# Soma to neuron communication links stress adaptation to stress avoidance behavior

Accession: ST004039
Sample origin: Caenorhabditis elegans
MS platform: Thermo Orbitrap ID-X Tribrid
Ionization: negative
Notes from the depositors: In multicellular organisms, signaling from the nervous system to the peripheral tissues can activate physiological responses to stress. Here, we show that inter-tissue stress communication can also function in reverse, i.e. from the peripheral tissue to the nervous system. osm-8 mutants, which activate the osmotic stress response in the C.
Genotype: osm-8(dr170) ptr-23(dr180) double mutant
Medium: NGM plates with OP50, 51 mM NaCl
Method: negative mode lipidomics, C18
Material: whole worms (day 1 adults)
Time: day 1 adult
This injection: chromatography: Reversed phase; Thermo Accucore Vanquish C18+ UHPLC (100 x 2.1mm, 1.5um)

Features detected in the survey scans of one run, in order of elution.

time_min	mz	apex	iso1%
7.25	258.1426	4.3e4	-
7.25	543.3172	4.2e4	-
7.25	267.1601	4.1e4	-
7.28	968.5620	3.5e5	64
7.28	693.4494	2.3e5	44
7.28	467.3375	4.1e4	-
7.30	489.2700	1.3e5	-
7.30	858.5856	8.6e4	-
7.30	368.3167	8.0e4	-
7.30	862.5150	5.5e4	-
7.30	258.1062	5.2e4	-
7.30	1050.5650	4.6e4	-
7.30	273.9785	4.5e4	-
7.30	331.2125	4.3e4	-
7.30	485.3483	4.2e4	-
7.30	499.2909	3.9e4	-
7.33	545.3328	4.1e4	-
7.33	405.2490	4.1e4	-
7.33	283.2557	4.1e4	-
7.33	557.2967	4.0e4	-
7.35	786.5069	8.5e4	-
7.35	583.1888	5.4e4	-
7.35	448.2268	4.3e4	-
7.35	601.5045	3.9e4	-
7.38	855.5016	2.7e5	45
7.40	776.5494	1.8e5	51
7.40	457.4260	1.1e5	-
7.40	756.5175	7.4e4	-
7.40	801.4703	7.2e4	-
7.40	617.3172	4.4e4	-
7.43	963.5196	8.7e4	-
7.43	583.4579	6.2e4	-
7.45	892.5311	1.5e5	66
7.45	700.5513	8.4e4	-
7.45	758.5332	8.0e4	-
7.45	748.5125	5.6e4	-
7.48	760.5125	1.9e5	-
7.48	371.1343	4.5e4	-
7.50	411.2749	4.3e4	-
7.50	327.1084	4.0e4	-
